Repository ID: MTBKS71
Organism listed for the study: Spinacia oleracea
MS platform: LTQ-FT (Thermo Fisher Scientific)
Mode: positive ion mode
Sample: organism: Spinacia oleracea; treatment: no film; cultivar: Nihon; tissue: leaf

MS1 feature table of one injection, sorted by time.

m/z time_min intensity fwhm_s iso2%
460.722 21.98 1.5e4 19 -
224.066 21.98 1.4e4 6 -
965.179 21.98 1.3e4 10 -
872.287 21.98 9.6e3 15 -
425.285 22.01 1.6e4 19 -
425.294 22.01 9.4e3 13 -
269.802 22.01 8.2e3 13 -
671.116 22.01 7.4e3 7 -
539.604 22.01 7.2e3 9 -
347.077 22.04 2.7e4 9 -
1279.462 22.04 2.6e4 11 -
921.439 22.04 2.2e4 9 -
336.098 22.04 2.2e4 7 -
394.913 22.04 2.2e4 11 -
167.798 22.04 1.8e4 7 -
368.582 22.04 1.5e4 13 -
1145.508 22.04 1.3e4 7 -
693.166 22.04 1.1e4 13 -
709.140 22.04 8.9e3 9 -
325.221 22.04 8.1e3 7 -
394.919 22.04 7.4e3 13 -
359.736 22.04 7.3e3 9 -
394.910 22.07 2.7e4 11 -
223.730 22.07 2.5e4 13 -
460.728 22.07 2.3e4 9 -
502.611 22.07 2.2e4 9 -
425.289 22.07 2.2e4 11 -
223.727 22.07 1.8e4 11 -
368.585 22.07 1.6e4 13 -
345.547 22.07 1.3e4 15 -
382.030 22.07 7.0e3 53 -
943.323 22.10 2.6e4 6 -
473.203 22.10 2.5e4 11 -
610.273 22.10 1.7e4 7 -
394.904 22.10 1.6e4 25 -
610.213 22.10 1.3e4 53 -
502.615 22.10 1.1e4 21 -
425.094 22.10 8.5e3 7 -
266.233 22.10 7.4e3 25 -
614.288 22.13 2.8e4 27 -
789.793 22.13 2.2e4 19 -
1028.926 22.13 2.0e4 11 -
425.280 22.13 1.5e4 17 -
1134.534 22.13 9.8e3 8 -
691.099 22.13 8.4e3 15 -
345.540 22.13 7.2e3 35 -
1028.765 22.16 1.9e4 8 -
1105.684 22.16 1.6e4 51 -
657.168 22.16 1.3e4 9 -
1235.122 22.16 1.2e4 8 -
1234.720 22.16 1.1e4 13 -
503.192 22.19 1.3e4 12 -
368.573 22.19 8.6e3 32 -
350.117 22.22 2.2e4 13 -
1139.657 22.22 1.1e4 47 -
612.210 22.22 1.0e4 74 -
818.413 22.22 7.8e3 10 -
460.707 22.26 1.2e4 28 -
394.894 22.26 1.2e4 26 -
541.282 22.26 1.1e4 33 -
308.001 22.29 1.2e4 35 -
1287.328 22.29 9.3e3 10 -
966.292 22.29 8.9e3 6 -
266.233 22.29 8.8e3 16 -
551.854 22.29 8.6e3 20 -
502.589 22.36 1.2e4 28 -
691.054 22.39 1.8e4 20 -
631.225 22.39 1.3e4 8 -
921.397 22.39 1.1e4 14 -
672.251 22.39 9.7e3 8 -
519.244 22.39 7.2e3 8 -
236.184 22.43 2.3e4 60 -
614.281 22.43 1.9e4 18 -
1071.397 22.43 1.5e4 12 -
408.209 22.46 1.8e4 6 -
457.207 22.46 1.1e4 10 -
614.256 22.46 9.6e3 20 -
552.836 22.46 8.8e3 20 -
394.887 22.46 8.7e3 24 -
502.579 22.46 7.6e3 20 -
1123.682 22.49 1.7e4 45 -
921.438 22.49 1.1e4 20 -
966.291 22.53 1.5e4 8 -
649.235 22.53 1.1e4 10 -
817.220 22.53 1.0e4 8 -
801.211 22.56 2.0e4 8 -
855.332 22.56 9.3e3 12 -
249.206 22.56 8.4e3 22 -
350.117 22.59 2.7e4 112 -
541.282 22.63 1.2e4 23 -
308.001 22.66 1.0e4 21 -
847.232 22.73 2.0e4 8 -
980.193 22.73 1.0e4 8 -
1141.272 22.76 2.7e4 8 -
552.870 22.76 1.8e4 31 -
812.419 22.76 1.3e4 54 -
691.085 22.80 2.6e4 19 -
614.299 22.80 2.3e4 21 -
789.808 22.80 1.9e4 29 -
502.611 22.80 1.5e4 23 -
460.727 22.80 1.4e4 19 -
425.290 22.80 1.2e4 13 -
520.276 22.83 1.6e4 7 -
552.877 22.83 1.4e4 13 -
247.556 22.83 1.4e4 5 -
394.915 22.83 1.2e4 23 -
381.036 22.83 1.0e4 182 -
460.733 22.83 9.5e3 23 -
378.030 22.83 7.5e3 19 -
376.033 22.83 7.1e3 43 -
1105.509 22.86 1.7e4 9 -
932.322 22.86 8.5e3 13 -
333.061 22.89 2.8e4 9 -
1103.391 22.89 2.7e4 9 -
691.072 22.89 2.5e4 14 -
247.560 22.89 2.2e4 9 -
252.086 22.89 1.3e4 9 -
685.162 22.89 1.3e4 7 -
1057.472 22.89 1.2e4 9 -
429.176 22.89 8.8e3 9 -
641.173 22.92 2.0e4 5 -
1105.696 22.92 1.5e4 37 -
502.604 22.92 1.3e4 33 -
425.286 22.92 1.2e4 33 -
249.206 22.92 9.0e3 39 -
415.718 22.95 1.7e4 7 -
1105.717 22.95 1.6e4 12 -
394.910 22.95 1.4e4 9 -
368.583 22.95 8.1e3 31 -
614.289 22.97 2.5e4 35 -
609.219 22.97 2.0e4 9 -
691.096 22.97 1.6e4 11 -
267.741 22.97 1.5e4 11 -
394.900 22.97 1.5e4 41 -
614.308 22.97 1.4e4 13 -
935.956 22.97 1.3e4 9 -
401.609 22.97 8.7e3 9 -
860.363 22.97 7.7e3 9 -
473.202 22.97 7.5e3 18 -
267.739 22.97 7.5e3 8 -
490.229 23.01 1.5e4 9 -
552.879 23.01 1.4e4 21 -
789.822 23.01 1.3e4 17 -
492.245 23.04 2.5e4 8 -
236.184 23.04 2.3e4 17 -
789.773 23.04 1.8e4 20 -
1123.682 23.04 1.5e4 14 -
308.001 23.04 9.8e3 18 -
1105.654 23.07 9.1e3 12 -
691.038 23.07 8.4e3 12 -
309.998 23.11 1.1e4 35 -
425.094 23.14 1.7e4 8 -
701.451 23.14 1.2e4 14 -
650.267 23.14 1.1e4 10 -
382.030 23.14 7.7e3 49 -
614.276 23.17 2.3e4 58 -
691.058 23.17 2.3e4 20 -
277.738 23.17 1.8e4 8 -
552.853 23.17 1.6e4 18 -
278.078 23.17 1.1e4 8 -
1226.526 23.17 9.9e3 12 -
1441.495 23.17 9.8e3 10 -
502.592 23.21 1.5e4 30 -
394.895 23.21 1.5e4 26 -
633.241 23.21 1.5e4 16 -
460.709 23.21 1.4e4 28 -
425.272 23.21 1.3e4 30 -
921.393 23.21 1.1e4 16 -
368.569 23.21 9.9e3 18 -
789.777 23.27 1.7e4 56 -
519.208 23.27 1.4e4 10 -
1279.564 23.27 1.1e4 10 -
1382.089 23.30 1.6e4 22 -
309.998 23.30 1.0e4 16 -
855.332 23.30 8.0e3 8 -
502.607 23.34 1.3e4 20 -
649.235 23.34 9.8e3 12 -
882.356 23.34 9.3e3 10 -
694.163 23.34 9.1e3 30 -
368.581 23.34 7.5e3 20 -
1069.341 23.37 2.6e4 8 -
1299.583 23.37 1.8e4 14 -
921.413 23.37 1.7e4 39 -
381.036 23.37 1.0e4 49 -
551.353 23.37 1.0e4 28 -
970.692 23.37 8.6e3 8 -
614.287 23.41 2.7e4 12 -
552.860 23.41 2.5e4 12 -
1216.061 23.41 2.4e4 8 -
973.468 23.41 2.3e4 8 -
614.296 23.41 2.2e4 22 -
425.280 23.41 1.8e4 14 -
394.904 23.41 1.7e4 16 -
460.721 23.41 1.5e4 16 -
394.909 23.41 1.5e4 20 -
677.354 23.41 1.5e4 8 -
425.285 23.41 1.3e4 20 -
1215.480 23.41 8.3e3 6 -
665.390 23.41 7.4e3 12 -
1166.562 23.44 2.6e4 6 -
987.479 23.44 1.9e4 9 -
1003.478 23.44 1.8e4 9 -
552.869 23.44 1.8e4 24 -
1167.541 23.44 1.4e4 9 -
460.726 23.44 1.4e4 15 -
552.838 23.48 1.8e4 14 -
502.581 23.48 1.4e4 18 -
949.262 23.48 1.4e4 8 -
394.886 23.48 1.3e4 13 -
425.261 23.48 1.0e4 16 -
1043.996 23.48 1.0e4 8 -
368.562 23.48 9.9e3 18 -
614.265 23.51 2.0e4 14 -
789.762 23.51 1.6e4 10 -
394.891 23.51 1.3e4 20 -
460.701 23.51 1.1e4 20 -
266.233 23.51 9.3e3 24 -
1075.432 23.51 8.0e3 8 -
591.208 23.55 2.7e4 8 -
308.001 23.55 1.4e4 39 -
626.246 23.58 1.8e4 9 -
708.362 23.58 1.2e4 7 -
639.241 23.58 1.1e4 6 -
853.315 23.58 1.0e4 12 -
810.889 23.61 1.1e4 89 -
1139.657 23.61 1.1e4 28 -
839.372 23.61 8.4e3 11 -
552.848 23.64 1.9e4 65 -
249.206 23.64 7.2e3 12 -
189.017 23.64 7.2e3 59 -
551.353 23.67 1.1e4 17 -
693.278 23.67 9.8e3 9 -
921.409 23.67 8.7e3 13 -
654.351 23.70 1.5e4 6 -
502.589 23.70 1.4e4 33 -
827.408 23.73 1.8e4 7 -
810.388 23.73 1.2e4 46 -
1120.529 23.73 8.8e3 7 -
973.466 23.73 8.1e3 13 -
249.206 23.73 7.0e3 15 -
541.282 23.76 1.5e4 39 -
460.708 23.76 1.2e4 23 -
950.447 23.76 8.8e3 9 -
269.139 23.79 2.2e4 9 -
1039.468 23.79 8.7e3 8 -
633.240 23.79 8.7e3 11 -
1141.270 23.79 7.9e3 11 -
469.354 23.83 1.3e4 29 -
614.257 23.83 1.2e4 16 -
1382.015 23.83 9.9e3 9 -
381.036 23.83 8.5e3 14 -
677.283 23.83 8.4e3 7 -
610.213 23.83 8.3e3 47 -
929.478 23.83 7.9e3 7 -
1123.682 23.86 2.3e4 41 -
788.278 23.86 1.8e4 9 -
1155.284 23.86 1.3e4 15 -
394.883 23.86 1.1e4 14 -
425.259 23.86 1.1e4 11 -
502.575 23.86 1.0e4 20 -
665.390 23.86 8.4e3 7 -
368.557 23.86 7.3e3 12 -
455.192 23.89 2.1e4 9 -
614.264 23.89 2.0e4 16 -
721.283 23.89 1.8e4 7 -
695.365 23.89 1.7e4 11 -
789.760 23.89 1.7e4 18 -
521.093 23.89 1.7e4 7 -
309.998 23.89 1.2e4 48 -
502.580 23.89 1.1e4 12 -
1105.664 23.92 1.4e4 35 -
1382.064 23.92 1.2e4 27 -
803.205 23.92 1.2e4 7 -
308.001 23.92 1.1e4 7 -
236.184 23.95 2.2e4 70 -
598.216 23.95 1.9e4 7 -
955.462 23.95 1.9e4 10 -
425.270 23.95 1.4e4 25 -
145.549 23.95 1.3e4 9 -
841.423 23.95 8.9e3 10 -
614.249 23.97 1.8e4 18 -
1105.622 23.97 9.9e3 7 -
394.879 23.97 9.9e3 16 -
614.238 23.97 8.5e3 16 -
640.208 23.97 8.3e3 10 -
787.211 23.97 7.9e3 7 -
425.255 23.97 7.4e3 12 -
691.044 24.00 2.2e4 16 -
552.839 24.00 1.8e4 16 -
266.233 24.00 7.9e3 37 -
272.413 24.03 2.5e4 7 -
950.446 24.03 1.5e4 9 -
940.421 24.03 1.5e4 6 -
408.618 24.03 1.5e4 7 -
308.001 24.03 1.1e4 18 -
889.342 24.03 8.8e3 11 -
552.866 24.06 1.4e4 17 -
309.998 24.06 1.2e4 8 -
839.337 24.06 1.1e4 9 -
610.222 24.06 8.7e3 16 -
479.119 24.10 2.0e4 8 -
921.420 24.10 1.1e4 10 -
614.302 24.16 8.9e3 14 -
869.214 24.16 8.8e3 16 -
382.030 24.16 7.5e3 22 -
695.295 24.19 2.2e4 10 -
1083.362 24.19 1.7e4 8 -
622.215 24.19 1.7e4 10 -
282.410 24.19 1.5e4 10 -
848.172 24.19 1.3e4 12 -
1233.532 24.19 1.3e4 12 -
1455.512 24.19 1.1e4 8 42
282.414 24.23 2.4e4 10 -
614.282 24.23 2.0e4 23 -
552.858 24.23 1.7e4 18 -
789.775 24.23 1.5e4 26 -
460.714 24.23 1.2e4 21 -
847.279 24.23 9.8e3 12 -
874.244 24.23 8.5e3 8 -
378.030 24.23 7.2e3 30 -
614.287 24.26 1.8e4 27 -
541.282 24.26 1.4e4 27 -
394.900 24.26 1.3e4 31 -
425.278 24.26 1.2e4 24 -
1120.733 24.26 1.2e4 27 -
495.114 24.26 1.1e4 14 -
847.172 24.26 9.4e3 18 -
544.234 24.26 8.7e3 8 -
691.068 24.30 2.2e4 22 -
509.119 24.30 1.7e4 8 -
921.411 24.30 1.3e4 24 -
469.355 24.30 1.2e4 25 -
408.609 24.30 9.8e3 6 -
1117.408 24.30 9.2e3 8 -
770.267 24.30 9.1e3 8 -
691.048 24.36 1.9e4 10 -
1105.667 24.36 1.3e4 26 -
502.584 24.36 1.1e4 20 -
394.890 24.36 1.1e4 24 -
266.233 24.39 7.9e3 22 -
788.278 24.43 1.8e4 10 -
308.001 24.43 8.0e3 14 -
653.302 24.46 1.5e4 31 -
368.571 24.46 7.2e3 57 -
614.272 24.49 1.8e4 20 -
691.055 24.49 1.7e4 16 -
552.847 24.49 1.6e4 18 -
366.176 24.49 1.2e4 8 -
425.272 24.49 1.2e4 32 -
1121.539 24.49 1.1e4 6 -
921.394 24.49 1.1e4 14 -
502.591 24.49 1.1e4 16 -
394.894 24.49 1.1e4 28 -
766.324 24.49 9.5e3 21 -
475.044 24.49 7.2e3 12 -
730.048 24.49 7.2e3 17 -
1149.986 24.49 7.2e3 23 -
339.071 24.53 1.6e4 10 -
495.187 24.53 1.1e4 8 -
309.998 24.56 1.0e4 60 -
865.143 24.56 9.0e3 15 -
1149.483 24.59 1.3e4 23 -
1069.120 24.59 1.1e4 19 -
1318.016 24.59 1.1e4 21 -
1286.416 24.59 9.7e3 21 -
879.012 24.59 9.3e3 19 -
691.083 24.63 1.8e4 21 -
552.869 24.63 1.5e4 13 -
789.806 24.63 1.5e4 19 -
502.609 24.63 1.1e4 13 -
394.909 24.63 1.0e4 11 -
460.725 24.63 9.6e3 13 -
1161.238 24.67 2.7e4 13 30
631.146 24.67 1.6e4 11 -
715.092 24.67 1.0e4 17 -
356.098 24.67 9.2e3 19 -
699.119 24.67 8.6e3 15 -
865.643 24.67 7.7e3 11 -
502.616 24.67 7.7e3 13 -
425.290 24.67 7.3e3 21 -
731.056 24.70 1.3e4 19 -
1285.412 24.70 1.1e4 19 -
719.105 24.70 1.0e4 21 -
694.142 24.70 9.6e3 13 -
1407.186 24.70 9.2e3 15 -
1317.516 24.70 8.0e3 13 -
817.220 24.74 2.0e4 8 -
691.070 24.74 1.9e4 20 -
688.182 24.74 1.7e4 23 -
595.131 24.74 9.8e3 10 -
266.233 24.74 9.4e3 21 -
765.990 24.74 8.5e3 23 -
1103.706 24.77 2.0e4 336 -
1148.482 24.77 1.8e4 25 -
425.276 24.81 1.5e4 29 -
552.860 24.81 1.5e4 20 -
653.636 24.81 1.3e4 16 -
551.353 24.84 9.9e3 13 -
678.352 24.84 9.2e3 8 -
266.233 24.84 7.4e3 22 -
